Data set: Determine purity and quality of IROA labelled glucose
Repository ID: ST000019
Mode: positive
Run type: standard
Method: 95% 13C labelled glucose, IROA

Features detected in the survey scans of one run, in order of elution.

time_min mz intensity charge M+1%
1.50 123.035 2.4e5 - -
1.50 207.114 2.3e5 - -
1.50 133.075 2.3e5 - -
1.51 133.064 4.2e5 - -
1.51 190.089 2.0e5 - -
1.51 114.964 2.9e5 - -
1.52 207.057 4.5e5 - -
1.52 267.883 3.4e5 - -
1.52 121.032 3.0e5 - -
1.52 417.946 1.9e5 - -
1.52 198.001 1.8e5 - -
1.52 87.005 3.7e5 - -
1.53 114.957 3.5e5 - -
1.53 182.962 4.7e5 - -
1.53 141.964 3.0e5 - -
1.53 148.085 2.8e5 - -
1.54 125.964 4.9e5 - -
1.54 99.014 4.3e5 - -
1.54 307.092 2.9e5 - -
1.54 285.021 2.7e5 - -
1.54 290.044 2.4e5 - -
1.54 130.086 1.8e5 - -
1.54 111.040 2.8e5 - -
1.55 129.959 2.2e5 - -
1.55 159.962 1.8e5 - -
1.56 112.967 7.0e5 - -
1.56 97.102 1.9e5 - -
1.57 299.123 1.8e6 - -
1.57 298.120 8.0e5 - -
1.57 119.064 5.8e5 - -
1.57 322.199 5.0e5 - -
1.57 298.604 4.3e5 - -
1.57 117.960 4.1e5 - -
1.57 318.894 3.7e5 - -
1.57 295.878 2.9e5 - -
1.57 163.036 2.8e5 - -
1.57 142.009 2.7e5 - -
1.57 154.967 1.0e6 - -
1.57 174.149 6.8e5 - -
1.57 249.066 3.0e5 - -
1.57 297.116 2.4e5 - -
1.57 126.972 2.4e5 - -
1.57 373.098 2.2e5 - -
1.57 120.533 2.1e5 - -
1.57 221.094 2.0e5 - -
1.58 89.020 2.3e5 - -
1.58 80.050 2.0e5 - -
1.59 115.964 9.5e5 - -
1.59 198.168 8.3e5 - -
1.59 72.938 3.4e5 - -
1.59 114.964 3.3e5 - -
1.59 142.522 2.4e5 - -
1.59 215.164 1.9e5 - -
1.59 74.061 5.0e5 - -
1.60 102.013 4.1e5 - -
1.60 130.532 2.5e5 - -
1.60 174.984 2.3e5 - -
1.60 125.964 5.0e5 - -
1.60 110.009 4.4e5 - -
1.60 148.097 2.8e5 - -
1.60 148.084 2.3e5 - -
1.61 148.026 5.4e5 - -
1.61 281.104 2.8e5 - -
1.61 151.050 2.6e5 - -
1.61 107.086 2.5e5 - -
1.61 209.153 2.1e5 - -
1.61 141.020 3.1e5 - -
1.61 148.060 3.0e5 - -
1.61 170.559 2.8e5 - -
1.61 133.043 2.3e5 - -
1.61 118.968 1.9e5 - -
1.62 265.110 6.8e5 - -
1.62 242.124 1.3e6 - -
1.62 130.068 7.4e5 - -
1.62 264.106 3.4e5 - -
1.62 140.982 2.7e5 - -
1.62 300.129 2.2e5 - -
1.62 188.979 1.9e5 - -
1.63 131.974 1.1e6 - -
1.63 99.014 4.2e5 - -
1.63 148.074 2.5e5 - -
1.63 336.150 2.1e5 - -
1.63 213.160 2.0e5 - -
1.63 88.024 2.0e6 - -
1.63 133.064 4.1e5 - -
1.63 159.149 2.5e5 - -
1.63 217.180 2.3e5 - -
1.63 215.051 2.2e5 - -
1.63 121.526 2.1e5 - -
1.64 148.084 2.5e5 - -
1.64 225.098 2.2e5 - -
1.65 133.055 2.8e5 - -
1.65 207.058 2.3e5 - -
1.65 183.986 2.8e5 - -
1.65 190.089 2.0e5 - -
1.65 97.102 1.8e5 - -
1.66 153.058 2.7e5 - -
1.66 134.552 2.0e5 - -
1.66 239.162 2.9e5 - -
1.66 147.065 2.2e5 - -
